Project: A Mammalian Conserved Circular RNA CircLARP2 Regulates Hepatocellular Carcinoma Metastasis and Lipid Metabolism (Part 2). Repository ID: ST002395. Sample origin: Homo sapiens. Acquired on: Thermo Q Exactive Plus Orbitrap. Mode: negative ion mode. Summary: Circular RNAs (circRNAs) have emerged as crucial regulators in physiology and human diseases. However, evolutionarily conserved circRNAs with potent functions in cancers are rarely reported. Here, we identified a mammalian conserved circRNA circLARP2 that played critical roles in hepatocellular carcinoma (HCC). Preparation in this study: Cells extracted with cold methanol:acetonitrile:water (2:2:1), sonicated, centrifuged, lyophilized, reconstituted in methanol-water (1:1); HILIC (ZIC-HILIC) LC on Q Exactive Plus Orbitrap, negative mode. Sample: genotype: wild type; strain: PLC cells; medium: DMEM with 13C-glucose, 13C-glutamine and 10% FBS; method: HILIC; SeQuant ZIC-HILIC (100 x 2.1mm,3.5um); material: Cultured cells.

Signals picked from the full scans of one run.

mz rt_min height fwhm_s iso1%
342.872 6.12 3.6e5 13 -
453.309 6.12 3.2e5 4 -
362.938 6.12 3.1e5 7 -
430.925 6.12 3.0e5 7 -
724.873 6.12 2.9e5 6 -
129.976 6.12 2.6e5 14 -
646.857 6.12 2.2e5 6 -
451.302 6.12 2.1e5 3 -
530.865 6.12 2.1e5 6 -
498.913 6.12 2.0e5 6 -
736.829 6.12 1.9e5 6 -
566.900 6.12 1.9e5 3 -
282.883 6.12 1.7e5 4 -
376.903 6.12 1.7e5 6 -
398.886 6.12 8.1e5 7 -
266.919 6.12 5.8e5 9 -
470.881 6.12 4.8e5 7 -
578.870 6.12 3.2e5 7 -
482.837 6.12 2.7e5 5 26
410.860 6.12 2.7e5 7 -
388.858 6.12 2.1e5 6 -
352.828 6.12 2.0e5 6 -
306.919 6.13 9.3e5 13 -
600.854 6.13 4.5e5 6 -
223.841 6.13 2.9e5 8 -
317.951 6.13 2.9e5 7 -
318.875 6.13 2.7e5 6 -
392.865 6.13 2.1e5 8 -
324.878 6.13 2.1e5 8 -
598.853 6.13 1.9e5 6 -
402.894 6.13 8.3e5 8 14
450.299 6.13 7.5e5 3 -
188.903 6.13 3.2e5 19 -
184.916 6.13 2.7e5 23 -
518.286 6.13 1.8e5 3 -
602.849 6.13 1.7e5 6 -
285.877 6.14 3.4e5 6 -
606.856 6.14 3.0e5 4 19
180.899 6.14 2.8e5 7 -
346.862 6.14 2.2e5 7 -
158.892 6.14 2.0e5 19 -
384.862 6.14 2.0e5 6 -
119.907 6.14 2.0e5 6 -
182.900 6.14 1.8e5 8 -
274.885 6.15 3.0e5 14 -
102.949 6.15 3.0e5 65 -
429.173 6.15 1.9e5 1 -
465.223 6.15 1.7e5 2 -
397.236 6.15 2.4e5 2 -
599.395 6.16 2.6e5 3 37
594.377 6.16 1.7e5 3 52
538.351 6.17 3.6e5 2 26
424.155 6.17 3.0e5 2 -
597.388 6.17 2.2e5 3 57
596.384 6.17 1.9e5 3 -
415.208 6.18 5.6e5 2 21
408.161 6.18 5.2e5 2 32
427.163 6.18 7.1e5 3 24
347.220 6.18 6.4e5 3 24
495.151 6.18 3.4e5 3 27
483.195 6.18 3.3e5 3 20
425.163 6.18 3.0e5 3 22
551.183 6.18 3.0e5 3 27
631.126 6.18 2.7e5 4 33
619.170 6.18 2.6e5 3 28
493.151 6.18 2.0e5 3 31
495.360 6.19 7.0e5 2 -
492.350 6.19 6.9e5 2 -
497.366 6.19 6.7e5 2 29
493.353 6.19 5.6e5 2 -
490.343 6.19 5.2e5 2 -
491.346 6.19 4.3e5 2 -
499.373 6.19 3.8e5 2 -
563.138 6.19 3.3e5 3 29
551.307 6.19 2.6e5 2 38
580.235 6.19 2.2e5 2 -
458.221 6.19 1.7e5 2 -
394.272 6.19 1.6e5 3 -
271.228 6.19 1.6e5 3 -
548.297 6.19 1.0e6 3 31
494.356 6.19 7.3e5 2 -
485.326 6.19 6.8e5 2 36
496.363 6.19 4.5e5 2 -
395.153 6.19 4.3e5 3 -
488.336 6.19 2.4e5 2 -
687.157 6.19 2.0e5 3 -
404.301 6.19 1.9e5 2 -
380.160 6.19 1.7e5 2 -
616.284 6.19 3.8e5 3 40
283.264 6.19 2.0e5 3 -
619.293 6.19 1.7e5 3 -
489.340 6.20 1.8e5 2 -
291.233 6.20 6.1e5 2 16
684.272 6.20 2.4e5 3 46
445.190 6.21 9.4e5 2 34
148.061 6.21 7.6e5 7 -
412.192 6.21 3.6e5 3 31
365.246 6.21 2.5e5 2 31
197.049 6.21 2.4e5 4 -
195.033 6.21 2.0e5 3 -
